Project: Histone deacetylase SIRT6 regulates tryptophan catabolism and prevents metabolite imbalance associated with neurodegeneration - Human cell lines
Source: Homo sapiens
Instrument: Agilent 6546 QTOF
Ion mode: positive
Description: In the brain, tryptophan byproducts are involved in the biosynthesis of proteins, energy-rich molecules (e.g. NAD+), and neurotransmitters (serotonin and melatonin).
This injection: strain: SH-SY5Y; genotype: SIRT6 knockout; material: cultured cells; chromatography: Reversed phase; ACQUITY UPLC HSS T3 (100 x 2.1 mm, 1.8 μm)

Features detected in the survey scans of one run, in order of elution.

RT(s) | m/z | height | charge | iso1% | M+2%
572 | 805.122 | 2.5e4 | - | - | -
572 | 948.749 | 2.4e4 | - | - | -
572 | 781.561 | 2.3e4 | - | - | -
572 | 948.821 | 2.2e4 | - | - | -
572 | 781.590 | 2.2e4 | - | - | -
572 | 856.935 | 2.1e4 | 3 | 88 | -
572 | 948.677 | 1.9e4 | 3 | 85 | -
572 | 781.619 | 1.7e4 | - | - | -
573 | 171.138 | 8.1e4 | - | - | -
573 | 193.120 | 8.1e4 | - | - | -
573 | 885.667 | 3.0e4 | - | - | -
573 | 805.243 | 2.9e4 | - | - | -
573 | 781.531 | 2.2e4 | - | - | -
573 | 759.230 | 1.8e4 | - | - | -
573 | 885.434 | 1.7e4 | 1 | 73 | -
573 | 805.689 | 1.7e4 | - | - | -
577 | 805.182 | 2.3e4 | - | - | -
577 | 885.465 | 1.7e4 | - | - | -
578 | 179.106 | 5.2e4 | - | - | -
578 | 138.906 | 1.8e4 | - | - | -
579 | 830.408 | 1.9e4 | 2 | 72 | -
582 | 328.194 | 1.1e5 | 1 | 24 | -
585 | 360.274 | 9.6e4 | - | - | -
588 | 252.157 | 1.4e5 | - | - | -
588 | 186.058 | 2.1e4 | - | - | -
588 | 916.177 | 1.7e4 | - | - | -
588 | 988.531 | 1.7e4 | - | - | -
589 | 230.175 | 9.1e4 | - | - | -
590 | 425.137 | 9.2e4 | - | - | -
593 | 279.204 | 5.0e4 | - | - | -
594 | 202.216 | 7.2e4 | - | - | -
594 | 986.118 | 2.2e4 | - | - | -
597 | 315.177 | 4.7e4 | - | - | -
597 | 302.232 | 3.9e4 | - | - | -
598 | 163.075 | 9.0e4 | - | - | -
598 | 221.114 | 2.3e4 | - | - | -
598 | 297.167 | 2.2e4 | - | - | -
598 | 269.136 | 2.0e4 | - | - | -
599 | 358.258 | 7.0e4 | - | - | -
599 | 150.091 | 3.7e4 | - | - | -
599 | 243.156 | 2.5e4 | - | - | -
603 | 357.087 | 4.9e4 | - | - | -
604 | 367.132 | 9.3e4 | - | - | -
606 | 360.274 | 2.1e4 | - | - | -
606 | 542.252 | 1.9e4 | - | - | -
607 | 455.117 | 3.0e4 | - | - | -
608 | 223.141 | 4.7e4 | - | - | -
608 | 201.159 | 4.0e4 | - | - | -
611 | 314.232 | 4.0e4 | - | - | -
612 | 735.149 | 8.6e4 | - | - | -
612 | 207.543 | 6.8e4 | - | - | -
612 | 466.200 | 6.2e4 | 1 | 27 | -
612 | 216.529 | 6.1e4 | - | - | -
612 | 424.153 | 4.7e4 | - | - | -
612 | 220.068 | 4.7e4 | - | - | -
612 | 217.527 | 2.9e4 | - | - | -
612 | 228.056 | 2.5e4 | - | - | -
612 | 395.043 | 1.7e4 | - | - | -
613 | 474.166 | 5.8e4 | - | - | -
613 | 456.179 | 4.8e4 | - | - | -
613 | 437.028 | 4.3e4 | - | - | -
614 | 494.986 | 2.1e4 | - | - | -
616 | 169.122 | 1.9e4 | - | - | -
617 | 191.104 | 7.3e4 | 1 | 12 | -
619 | 528.179 | 1.2e5 | 1 | 31 | -
619 | 550.161 | 7.2e4 | - | - | -
619 | 687.214 | 6.5e4 | - | - | -
621 | 296.146 | 6.9e4 | - | - | -
622 | 383.251 | 1.4e5 | 1 | 23 | -
622 | 226.180 | 1.3e5 | - | - | -
622 | 509.355 | 1.3e5 | - | - | -
622 | 289.248 | 8.8e4 | - | - | -
622 | 282.146 | 7.9e4 | - | - | -
622 | 255.084 | 4.7e4 | - | - | -
622 | 193.120 | 2.8e4 | - | - | -
622 | 194.117 | 2.0e4 | - | - | -
623 | 200.237 | 2.1e4 | - | - | -
624 | 471.183 | 2.9e4 | - | - | -
624 | 146.165 | 1.8e4 | - | - | -
631 | 246.152 | 5.3e4 | - | - | -
632 | 230.211 | 7.0e4 | - | - | -
632 | 252.193 | 6.8e4 | - | - | -
633 | 687.214 | 1.0e5 | 1 | 39 | -
634 | 285.130 | 1.0e5 | - | - | -
634 | 529.297 | 3.0e4 | - | - | -
637 | 200.164 | 1.1e5 | - | - | -
638 | 213.146 | 4.6e4 | - | - | -
638 | 185.164 | 4.1e4 | - | - | -
638 | 388.305 | 2.7e4 | - | - | -
639 | 173.165 | 3.6e4 | - | - | -
641 | 395.615 | 6.8e4 | 2 | 41 | -
642 | 386.289 | 5.9e4 | - | - | -
642 | 235.130 | 3.4e4 | - | - | -
643 | 279.039 | 1.2e5 | - | - | -
643 | 302.115 | 5.1e4 | - | - | -
643 | 257.172 | 3.1e4 | - | - | -
643 | 455.224 | 2.1e4 | - | - | -
643 | 330.263 | 1.8e4 | - | - | -
644 | 529.297 | 1.3e5 | 1 | 30 | -
644 | 507.316 | 3.8e4 | - | - | -
644 | 322.185 | 2.8e4 | - | - | -
644 | 277.128 | 2.8e4 | - | - | -
644 | 301.198 | 1.9e4 | - | - | -
644 | 817.387 | 1.7e4 | - | - | -
646 | 83.060 | 1.9e4 | - | - | -
646 | 816.718 | 1.7e4 | - | - | -
648 | 191.164 | 1.1e5 | - | - | -
648 | 59.049 | 2.0e4 | - | - | -
648 | 125.986 | 1.8e4 | - | - | -
649 | 61.007 | 3.8e4 | - | - | -
649 | 65.013 | 3.8e4 | - | - | -
649 | 318.299 | 3.1e4 | - | - | -
649 | 916.733 | 1.9e4 | - | - | -
651 | 342.263 | 1.0e5 | 1 | 25 | -
651 | 230.247 | 9.4e4 | 1 | 15 | -
651 | 386.289 | 9.0e4 | 1 | 28 | -
651 | 158.154 | 7.4e4 | - | - | -
651 | 457.130 | 6.4e4 | - | - | -
651 | 406.202 | 2.7e4 | - | - | -
651 | 334.294 | 2.3e4 | - | - | -
652 | 817.052 | 2.0e4 | - | - | -
653 | 237.157 | 2.7e4 | - | - | -
653 | 215.175 | 1.9e4 | - | - | -
654 | 258.206 | 5.1e4 | - | - | -
654 | 280.188 | 4.8e4 | - | - | -
656 | 388.305 | 3.3e4 | - | - | -
656 | 371.131 | 1.9e4 | - | - | -
657 | 643.224 | 2.6e4 | 1 | 45 | -
658 | 365.277 | 7.6e4 | - | - | -
661 | 404.790 | 2.6e4 | - | - | -
661 | 426.804 | 2.3e4 | - | - | -
662 | 302.305 | 7.9e4 | 1 | 21 | -
662 | 346.331 | 6.0e4 | - | - | -
662 | 261.109 | 4.4e4 | - | - | -
662 | 382.777 | 3.1e4 | - | - | -
662 | 151.111 | 2.2e4 | - | - | -
662 | 255.158 | 1.9e4 | - | - | -
663 | 390.357 | 4.4e4 | - | - | -
663 | 338.751 | 3.8e4 | 2 | 41 | -
664 | 434.383 | 3.7e4 | - | - | -
664 | 257.172 | 2.2e4 | - | - | -
664 | 876.064 | 2.1e4 | - | - | -
666 | 258.279 | 8.0e4 | - | - | -
666 | 478.409 | 3.6e4 | - | - | -
666 | 414.331 | 3.0e4 | - | - | -
666 | 669.203 | 2.8e4 | - | - | -
666 | 758.014 | 1.8e4 | - | - | -
667 | 694.884 | 3.2e4 | 2 | 50 | -
668 | 807.442 | 2.0e4 | - | - | -
669 | 345.086 | 1.4e5 | 1 | 28 | -
669 | 185.153 | 9.1e4 | 1 | 12 | -
669 | 230.211 | 2.7e4 | - | - | -
669 | 233.151 | 2.5e4 | - | - | -
669 | 193.158 | 2.4e4 | - | - | -
669 | 316.284 | 2.0e4 | - | - | -
669 | 167.143 | 1.8e4 | - | - | -
669 | 223.109 | 1.7e4 | - | - | -
671 | 388.305 | 1.2e5 | 1 | 25 | -
671 | 335.105 | 5.3e4 | 1 | 19 | -
671 | 758.683 | 1.8e4 | - | - | -
671 | 104.070 | 1.8e4 | - | - | -
672 | 694.383 | 4.7e4 | 1 | 33 | -
672 | 172.169 | 4.3e4 | - | - | -
672 | 806.940 | 2.3e4 | - | - | -
673 | 260.167 | 8.0e4 | 1 | 17 | -
673 | 205.143 | 5.7e4 | - | - | -
673 | 878.964 | 3.1e4 | 1 | 54 | -
673 | 222.170 | 2.3e4 | - | - | -
674 | 763.346 | 2.0e4 | 1 | 37 | -
676 | 158.154 | 1.4e5 | - | - | -
676 | 273.253 | 3.1e4 | 1 | 23 | -
676 | 942.477 | 2.7e4 | - | - | -
677 | 250.177 | 9.0e4 | 1 | 15 | -
677 | 228.195 | 7.3e4 | 1 | 16 | -
677 | 214.252 | 3.3e4 | - | - | -
678 | 339.177 | 5.6e4 | - | - | -
678 | 879.466 | 3.1e4 | 1 | 28 | -
678 | 297.130 | 2.9e4 | - | - | -
678 | 199.180 | 2.6e4 | - | - | -
678 | 171.138 | 2.5e4 | - | - | -
679 | 230.248 | 1.3e5 | 1 | 16 | -
679 | 930.984 | 4.5e4 | - | - | -
679 | 242.284 | 4.2e4 | - | - | -
679 | 239.127 | 3.3e4 | - | - | -
681 | 798.439 | 6.1e4 | 2 | 67 | -
682 | 967.481 | 2.1e4 | - | - | -
683 | 228.268 | 6.6e4 | 1 | 18 | -
683 | 930.482 | 4.8e4 | - | - | -
683 | 532.294 | 2.0e4 | - | - | -
684 | 198.185 | 7.0e4 | - | - | -
684 | 283.093 | 5.0e4 | - | - | -
684 | 207.135 | 3.8e4 | - | - | -
684 | 306.170 | 3.6e4 | - | - | -
684 | 157.122 | 2.2e4 | - | - | -
684 | 261.112 | 2.0e4 | - | - | -
686 | 227.200 | 4.4e4 | - | - | -
686 | 227.164 | 2.1e4 | - | - | -
686 | 76.039 | 1.8e4 | - | - | -
686 | 749.676 | 1.7e4 | - | - | -
688 | 797.938 | 7.0e4 | - | - | -
